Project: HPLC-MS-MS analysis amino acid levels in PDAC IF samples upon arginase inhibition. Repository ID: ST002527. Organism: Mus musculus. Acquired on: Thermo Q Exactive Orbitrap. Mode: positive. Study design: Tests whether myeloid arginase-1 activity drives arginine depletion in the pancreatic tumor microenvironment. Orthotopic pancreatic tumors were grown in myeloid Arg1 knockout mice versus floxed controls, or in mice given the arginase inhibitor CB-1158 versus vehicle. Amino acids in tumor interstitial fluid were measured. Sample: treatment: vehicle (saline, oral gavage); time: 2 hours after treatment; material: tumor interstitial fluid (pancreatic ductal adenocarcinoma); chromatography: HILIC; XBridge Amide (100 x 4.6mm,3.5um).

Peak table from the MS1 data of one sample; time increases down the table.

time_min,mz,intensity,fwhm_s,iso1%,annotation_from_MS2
8.80,79.0429,9.8e5,13,-,
8.80,147.0697,9.2e5,7,-,
8.83,147.0762,1.8e8,11,0,C5H10N2O3 [M+H]+
8.83,130.0497,8.9e7,13,5,C5H8NO3+
8.83,151.1437,8.0e7,12,7,
8.83,76.0756,4.5e7,9,3,
8.83,148.0791,1.0e7,10,1,
8.83,169.0580,2.4e6,9,-,
8.85,238.0446,1.9e6,10,6,
8.85,362.1312,9.9e5,9,11,
8.88,146.1174,4.5e7,12,7,
8.88,216.0627,2.7e7,12,5,
8.88,185.0319,6.0e6,10,4,
8.88,162.0757,5.5e6,10,7,
8.88,132.1017,5.4e6,36,-,C6H14NO2+
8.88,198.0521,1.1e6,12,8,
8.88,94.0619,1.0e6,13,-,
8.90,165.0876,2.1e7,9,-,
8.90,156.0765,1.6e7,9,6,histidine; C6H9N3O2 [M+H]+
8.90,134.0446,1.5e7,10,4,C4H7NO4 [M+H]+
8.90,348.0694,3.6e6,14,10,
8.90,139.0551,3.0e6,10,-,
8.92,254.0185,5.0e6,11,7,
8.97,160.1329,1.2e8,9,9,C8H18NO2+
8.97,181.1193,7.5e7,12,1,
8.97,219.0752,4.3e7,13,1,
8.97,164.0928,1.7e7,13,1,
8.97,133.0606,7.6e6,12,4,
8.97,176.1027,7.5e6,12,6,
8.97,106.0497,2.6e6,12,4,C3H7NO3 [M+H]+
8.97,146.1649,2.4e6,9,7,
8.97,180.1161,2.4e6,12,-,
8.97,110.0568,2.4e6,12,-,
8.97,203.1013,2.3e6,12,-,
8.97,222.9877,2.3e6,10,6,
8.97,209.9561,2.2e6,9,5,
8.97,203.2226,1.5e6,7,8,
8.97,291.9743,1.3e6,9,-,
8.97,203.0435,1.1e6,16,-,
9.00,214.0585,4.4e6,12,7,
9.00,114.0314,2.4e6,12,-,
9.00,159.0762,1.7e6,12,7,
9.00,184.0730,1.6e6,6,-,
9.00,218.0718,1.4e6,12,-,
9.00,241.0570,1.2e6,10,-,
9.00,182.1164,9.6e5,12,-,
9.02,198.0888,7.4e6,9,7,
9.02,200.0679,9.7e5,7,-,
9.04,132.0765,5.0e7,6,-,
9.04,162.1120,3.6e7,7,-,
9.04,258.1096,2.8e7,6,-,
9.04,126.0217,2.3e7,7,-,
9.04,118.0860,2.0e7,6,4,
9.04,79.9896,1.1e7,10,-,
9.04,165.0877,7.7e6,7,-,
9.04,116.0705,6.6e6,10,-,C5H10NO2+
9.04,201.9333,2.9e6,11,-,
9.04,170.0323,2.5e6,6,-,
9.04,120.1032,1.5e6,14,-,
9.04,156.0720,1.3e6,13,-,
9.04,156.0419,1.2e6,6,-,
9.04,280.0913,1.2e6,6,-,
9.04,192.1079,1.1e6,9,-,
9.07,208.9722,1.4e6,13,-,
9.07,81.9877,1.2e6,10,-,
9.09,257.0311,1.0e7,13,1,
9.09,181.9613,2.4e6,11,4,
9.09,185.9684,2.1e6,11,-,
9.09,355.0076,1.7e6,9,-,
9.09,240.9992,9.4e5,14,-,
9.09,252.0143,8.9e5,13,-,
9.12,248.9323,1.0e6,11,-,
9.12,479.0555,9.7e5,10,17,
9.14,137.9433,4.3e6,14,-,
9.16,234.9167,8.8e7,11,4,
9.16,332.8934,4.5e7,10,6,
9.16,430.8702,1.0e7,10,9,
9.16,176.8751,7.8e6,11,1,
9.16,112.8956,4.6e6,13,-,
9.16,166.9505,3.6e6,13,4,
9.16,290.8831,1.5e6,10,-,
9.16,122.9243,1.5e6,14,-,
9.16,318.8778,1.4e6,10,-,
9.16,220.9012,1.2e6,10,-,
9.16,238.9130,1.2e6,11,-,
9.16,336.8892,1.2e6,10,-,
9.19,136.9400,1.9e8,14,2,
9.19,79.9896,2.2e7,21,2,
9.19,94.9295,3.7e6,16,-,
9.19,114.8926,1.5e6,14,-,
9.19,308.8492,1.2e6,10,-,
9.19,140.9361,1.0e6,14,-,
9.21,316.9196,4.3e7,9,6,
9.21,414.8963,1.4e7,6,8,
9.21,64.0159,7.6e6,4,-,
9.21,274.9092,1.7e6,7,-,
9.21,302.9040,1.2e6,9,-,
9.24,104.9922,1.6e7,4,13,
9.24,496.8994,3.8e6,7,8,
9.24,160.9011,3.7e6,9,-,
9.24,136.9345,1.3e6,17,-,
9.26,218.9429,7.7e7,10,4,
9.26,398.9224,1.7e7,7,8,
9.26,480.9255,9.5e6,7,10,
9.26,258.9354,1.6e6,9,-,
9.26,78.9556,1.1e6,10,-,
9.28,300.9457,5.7e7,8,6,
9.28,120.9661,5.4e7,13,2,
9.28,64.0159,5.4e7,9,-,
9.28,382.9485,2.4e7,7,8,
9.28,464.9514,1.4e7,9,11,
9.28,144.9272,3.0e6,10,-,
9.28,161.9925,1.7e6,13,-,
9.28,150.9766,1.3e6,11,-,
9.28,286.9302,1.3e6,8,-,
9.28,324.9068,1.1e6,8,-,
9.28,180.9871,8.9e5,13,-,
9.31,284.9718,9.8e7,18,6,
9.31,202.9690,8.6e7,14,4,
9.31,270.9563,2.1e6,16,6,
9.31,242.9614,2.0e6,11,4,
9.31,308.9328,1.6e6,16,-,
9.31,260.9276,9.9e5,14,-,
9.38,64.0159,6.1e7,6,-,
9.38,366.9745,4.4e7,17,8,
9.38,448.9775,2.6e7,17,10,
9.42,64.0159,6.8e7,6,3,
9.42,105.0421,3.3e7,7,-,
9.45,135.0026,3.6e6,55,-,
9.45,104.9883,1.6e6,24,-,
9.45,106.9963,9.4e5,51,-,
9.47,172.9795,1.9e6,50,-,
9.47,269.0130,1.8e6,14,-,
9.47,435.0082,1.7e6,44,-,
9.50,64.0159,7.5e7,11,2,
9.50,271.0021,3.5e6,45,-,
9.50,228.0215,3.3e6,50,-,
9.50,186.9862,2.5e6,24,-,
9.50,353.0050,2.2e6,44,-,
9.50,106.0454,1.5e6,54,-,
9.50,104.9880,1.4e6,14,-,
9.50,299.0084,1.4e6,47,-,
9.50,418.9881,1.4e6,41,-,
9.50,82.0262,1.2e6,57,-,
9.52,217.0055,9.7e5,52,-,
9.54,104.9967,1.1e6,16,-,
9.57,246.9507,1.2e6,51,-,
9.57,296.0653,1.0e6,6,-,
9.59,268.9979,3.0e8,48,7,
9.59,351.0006,1.2e8,48,9,
9.59,433.0036,7.7e7,47,11,
9.59,146.0186,4.5e7,54,-,
9.59,254.9825,5.1e6,45,-,
9.59,336.9850,1.8e6,43,-,
9.59,90.9765,1.3e6,38,-,
9.61,186.9950,3.1e8,51,4,
9.61,104.9921,2.3e8,25,2,
9.61,165.0132,3.0e6,55,-,
9.64,268.9829,2.2e6,50,-,
9.66,64.0159,6.8e7,18,-,
9.66,104.1069,6.7e6,5,-,
9.66,80.9477,1.7e6,37,-,
9.66,162.9506,1.1e6,58,-,
9.71,187.0057,1.4e6,15,-,
9.73,147.0219,1.8e6,54,-,
9.75,186.9871,2.3e6,48,-,
9.75,187.0019,1.6e6,40,-,
9.75,104.9885,1.5e6,40,-,
9.85,186.9882,1.7e6,26,-,
9.85,269.0130,1.7e6,13,-,
9.87,105.9954,4.7e6,27,-,
9.90,64.0159,6.2e7,7,-,
9.97,104.1069,4.4e6,6,-,
9.97,244.9536,4.2e6,48,3,
9.97,326.9564,1.6e6,52,-,
9.97,408.9590,1.5e6,48,-,
9.97,296.0653,1.3e6,7,-,
9.97,156.0418,9.0e5,11,-,
9.97,90.9765,8.8e5,17,-,
9.99,62.9818,9.2e5,7,-,
10.04,105.0420,2.6e7,16,-,
10.04,83.0602,4.2e6,24,-,
10.06,64.0159,5.3e7,6,-,
10.11,104.1069,3.1e6,6,-,
10.11,296.0654,1.0e6,6,-,
10.13,64.0159,4.5e7,6,-,
10.16,128.9533,1.6e7,29,1,
10.16,226.9875,1.1e7,30,4,
10.16,292.9591,9.0e6,27,5,
10.16,374.9618,5.1e6,24,8,
10.16,456.9647,1.9e6,26,11,
10.16,270.9771,1.2e6,28,7,
10.18,64.0159,4.2e7,12,-,
10.28,146.1649,3.1e6,6,-,
10.28,79.9896,2.1e6,31,-,
10.28,62.9819,1.9e6,20,-,
10.28,207.9718,1.6e6,24,-,
10.28,164.9298,9.2e5,36,-,
10.30,83.0603,5.0e6,9,-,
10.30,185.9901,2.6e6,26,-,
